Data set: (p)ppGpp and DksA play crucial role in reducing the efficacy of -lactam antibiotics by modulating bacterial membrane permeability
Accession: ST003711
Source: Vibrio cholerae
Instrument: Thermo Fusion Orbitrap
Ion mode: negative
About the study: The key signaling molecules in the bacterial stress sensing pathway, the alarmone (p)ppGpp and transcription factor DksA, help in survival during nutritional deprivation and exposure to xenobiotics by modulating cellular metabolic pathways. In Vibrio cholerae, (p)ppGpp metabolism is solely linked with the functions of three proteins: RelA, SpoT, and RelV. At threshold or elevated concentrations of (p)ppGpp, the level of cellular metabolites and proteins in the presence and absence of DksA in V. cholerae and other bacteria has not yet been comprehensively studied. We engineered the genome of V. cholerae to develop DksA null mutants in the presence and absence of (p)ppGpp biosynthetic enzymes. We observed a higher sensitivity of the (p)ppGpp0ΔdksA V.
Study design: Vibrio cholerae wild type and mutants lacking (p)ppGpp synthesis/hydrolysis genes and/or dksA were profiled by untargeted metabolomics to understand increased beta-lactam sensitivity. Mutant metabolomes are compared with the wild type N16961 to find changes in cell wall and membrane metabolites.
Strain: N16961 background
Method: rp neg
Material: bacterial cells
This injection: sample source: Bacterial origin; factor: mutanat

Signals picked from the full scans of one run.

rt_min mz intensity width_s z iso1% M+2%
1.38 234.0620 2.1e4 14 - - -
1.38 384.0329 2.1e4 11 - - -
1.38 269.9556 1.9e4 7 - - -
1.38 251.9828 1.6e4 7 - - -
1.38 257.9998 1.5e4 9 - - -
1.38 302.9241 1.5e4 7 - - -
1.38 283.9995 1.3e4 7 - - -
1.38 380.9404 1.2e4 7 - - -
1.38 240.9241 1.1e4 7 - - -
1.38 264.9003 1.1e4 7 - - -
1.38 246.9550 9.5e3 9 - - -
1.38 257.9263 9.4e3 5 - - -
1.38 115.0035 9.1e3 11 - - -
1.38 308.9584 9.0e3 7 - - -
1.38 159.8786 7.6e3 50 - - -
1.38 363.0480 7.4e3 23 - - -
1.38 143.8650 6.8e3 46 - - -
1.38 102.9333 6.6e3 74 - - -
1.38 246.8645 6.6e3 48 - - -
1.38 237.9152 6.2e3 7 - - -
1.38 253.9896 6.0e3 7 - - -
1.38 134.9878 5.6e3 69 - - -
1.38 220.8452 5.4e3 64 - - -
1.38 262.9372 5.1e3 7 - - -
1.38 166.0509 5.1e3 7 - - -
1.38 248.9553 4.6e3 7 - - -
1.38 213.8832 4.2e3 18 - - -
1.38 184.8958 3.2e3 19 - - -
1.41 215.0174 3.3e4 9 - - -
1.41 245.9470 3.3e4 12 - - -
1.41 294.8923 2.8e4 7 - - -
1.41 286.8605 2.5e4 9 - - -
1.41 235.9186 1.8e4 7 - - -
1.41 267.9552 1.8e4 7 - - -
1.41 204.9885 1.7e4 11 - - -
1.41 232.0076 1.6e4 9 - - -
1.41 169.0118 1.4e4 11 - - -
1.41 333.9820 1.1e4 7 - - -
1.41 274.9166 8.7e3 7 - - -
1.41 335.9428 8.2e3 7 - - -
1.41 271.8949 8.1e3 7 - - -
1.41 303.9359 7.9e3 7 - - -
1.41 308.0989 7.7e3 25 - - -
1.41 313.9344 5.7e3 9 - - -
1.41 226.9705 5.6e3 7 - - -
1.41 201.9571 5.1e3 9 - - -
1.44 236.9994 1.4e4 9 - - -
1.44 118.0508 9.0e3 12 - - -
1.44 185.8657 8.1e3 34 - - -
1.44 85.0293 7.3e3 19 - - -
1.44 206.9856 5.1e3 7 - - -
1.44 369.8440 4.4e3 19 - - -
1.47 148.9187 1.8e4 71 - - -
1.47 143.9353 1.3e4 53 - - -
1.47 261.8511 1.2e4 69 - - -
1.47 191.8550 1.1e4 65 - - -
1.47 141.8680 8.5e3 50 - - -
1.47 208.9319 6.9e3 73 - - -
1.47 163.0400 4.5e3 41 - - -
1.47 156.8947 4.3e3 46 - - -
1.47 297.8618 3.8e3 41 - - -
1.50 194.9243 2.0e4 71 - - -
1.50 216.8771 1.6e4 30 - - -
1.50 156.0301 1.5e4 12 - - -
1.50 197.8898 1.3e4 55 - - -
1.50 280.9893 1.1e4 12 - - -
1.50 223.8395 1.1e4 69 - - -
1.50 208.9346 9.3e3 71 - - -
1.50 416.8469 7.5e3 44 - - -
1.50 218.8761 6.2e3 41 - - -
1.50 377.8440 5.5e3 37 - - -
1.50 144.9432 5.0e3 39 - - -
1.50 106.9435 4.1e3 34 - - -
1.50 304.8697 4.0e3 12 - - -
1.50 222.8424 3.1e3 28 - - -
1.53 352.8538 3.3e4 67 - - -
1.53 102.0195 2.5e4 168 - - -
1.53 216.8804 2.0e4 18 - - -
1.53 259.0073 1.5e4 12 - - -
1.53 189.9315 1.1e4 74 - - -
1.53 136.8630 1.0e4 18 - - -
1.53 279.9081 8.6e3 11 - - -
1.53 320.9039 6.9e3 39 - - -
1.53 159.9792 6.7e3 53 - - -
1.53 295.9051 5.9e3 34 - - -
1.53 211.9145 5.6e3 60 - - -
1.53 282.8801 4.1e3 28 - - -
1.53 159.8938 3.9e3 69 - - -
1.53 194.8556 3.4e3 23 - - -
1.53 367.9068 3.0e3 16 - - -
1.56 111.0086 3.4e4 16 - - -
1.56 134.8647 2.3e4 69 - - -
1.56 203.1037 1.7e4 12 - - -
1.56 260.1617 1.6e4 16 - - -
1.56 307.8562 1.5e4 62 - - -
1.56 226.9093 1.5e4 39 - - -
1.56 348.8594 1.5e4 71 - - -
1.56 209.9190 1.3e4 50 - - -
1.56 163.8973 1.2e4 42 - - -
1.56 245.1144 9.6e3 14 - - -
